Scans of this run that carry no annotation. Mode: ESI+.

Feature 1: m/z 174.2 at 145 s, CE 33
#mz	Height
58.0	3.86
61.9	1.97
71.9	7.79
99.9	27.10
101.1	1.88
114.1	20.43
116.1	1.74
118.0	76.71
119.1	4.25
127.0	3.92
128.0	4.21
130.1	4.29
132.1	1.84
140.8	3.47
155.0	3.53
156.2	40.33
157.0	12.03
159.0	1.81
174.1	100.00

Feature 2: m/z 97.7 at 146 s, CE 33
#mz	Height
54.9	1.23
68.8	3.59
97.9	100.00

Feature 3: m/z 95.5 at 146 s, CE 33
#mz	Height
94.9	100.00
96.0	97.66

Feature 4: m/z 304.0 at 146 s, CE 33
#mz	Height
199.0	18.05
285.4	4.26
286.0	4.38
286.8	100.00

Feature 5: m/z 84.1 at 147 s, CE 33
#mz	Height
54.9	0.01
83.8	100.00

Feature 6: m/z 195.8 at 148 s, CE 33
#mz	Height
112.1	2.21
163.2	20.47
163.8	100.00
177.1	8.32
178.1	4.34
179.1	2.07
181.7	4.49

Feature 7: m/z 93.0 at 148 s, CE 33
#mz	Height
60.9	0.55
74.1	0.48
74.7	1.30
92.9	100.00

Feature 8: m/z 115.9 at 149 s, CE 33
#mz	Height
70.0	5.65
83.0	4.73
83.9	100.00
86.9	2.85
87.9	2.64
96.8	15.50
98.0	5.20
115.9	90.14

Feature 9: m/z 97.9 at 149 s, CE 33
#mz	Height
55.0	1.26
68.9	1.82
97.8	100.00

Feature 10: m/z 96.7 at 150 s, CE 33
#mz	Height
95.8	87.06
96.9	100.00

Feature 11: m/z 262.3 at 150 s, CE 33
#mz	Height
226.2	2.17
244.2	100.00
245.3	13.90

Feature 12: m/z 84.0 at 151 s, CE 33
#mz	Height
83.9	100.00

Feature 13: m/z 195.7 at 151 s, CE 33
#mz	Height
162.9	11.77
163.9	100.00
177.1	4.58
178.1	6.31
181.6	5.26

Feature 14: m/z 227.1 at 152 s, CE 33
#mz	Height
113.9	100.00

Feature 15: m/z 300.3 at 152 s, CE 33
#mz	Height
283.1	100.00

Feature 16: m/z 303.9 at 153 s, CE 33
#mz	Height
106.9	27.91
108.8	4.84
110.9	2.20
160.8	4.24
198.1	10.57
199.2	16.59
266.6	2.42
267.8	4.72
268.6	37.82
271.0	2.26
272.0	2.78
285.2	3.86
286.8	100.00

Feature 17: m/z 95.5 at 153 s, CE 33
#mz	Height
67.0	100.00

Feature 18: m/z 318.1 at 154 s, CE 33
#mz	Height
121.0	3.01
139.0	100.00
180.1	5.20
299.3	2.03
299.9	2.52
300.6	46.26

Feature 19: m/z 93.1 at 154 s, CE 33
#mz	Height
57.0	0.98
61.1	1.31
63.8	1.23
65.0	0.20
73.0	0.51
74.1	0.84
75.0	2.27
92.9	100.00

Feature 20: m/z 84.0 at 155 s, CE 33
#mz	Height
83.9	100.00

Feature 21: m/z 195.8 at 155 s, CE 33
#mz	Height
163.2	19.06
163.9	100.00
177.0	3.13
178.0	3.85
179.1	2.22
181.8	4.50

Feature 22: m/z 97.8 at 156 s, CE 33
#mz	Height
54.8	1.48
68.9	1.82
95.1	0.86
97.9	100.00

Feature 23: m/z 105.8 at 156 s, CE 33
#mz	Height
60.0	1.97
72.9	2.47
86.9	1.97
87.8	5.98
88.8	3.05
105.9	100.00

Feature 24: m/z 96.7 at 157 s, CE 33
#mz	Height
95.9	68.99
96.9	100.00

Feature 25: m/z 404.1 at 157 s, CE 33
#mz	Height
180.0	4.13
207.1	22.13
225.0	100.00
386.5	4.42

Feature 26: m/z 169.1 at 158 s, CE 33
#mz	Height
151.0	100.00

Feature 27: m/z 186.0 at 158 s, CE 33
#mz	Height
110.0	40.26
111.1	3.40
139.0	4.52
157.0	8.27
167.0	28.61
168.1	11.35
169.0	100.00

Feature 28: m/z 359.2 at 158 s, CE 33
#mz	Height
190.0	7.01
191.1	100.00

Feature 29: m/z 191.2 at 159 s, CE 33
#mz	Height
105.1	2.33
119.1	2.57
120.9	2.60
133.1	8.44
141.1	2.18
145.1	2.75
149.2	6.97
155.1	2.79
158.2	3.77
159.0	3.69
160.0	3.53
161.0	17.09
162.8	3.72
164.1	2.13
171.8	14.07
173.1	100.00
174.1	9.03

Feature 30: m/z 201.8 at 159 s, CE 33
#mz	Height
102.0	3.81
113.1	2.44
145.0	3.91
155.1	4.72
156.0	7.92
159.1	6.79
167.1	2.87
169.0	2.75
170.2	3.31
173.1	5.36
174.0	3.57
183.0	13.17
184.1	29.74
185.1	100.00

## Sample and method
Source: Nicotiana tabacum
Method: LC-MS positive ion mode, Thermo LTQ
Strain: White Burley
Material: leaf
Study: M-CMV infected Nicotiana tabacum
Repository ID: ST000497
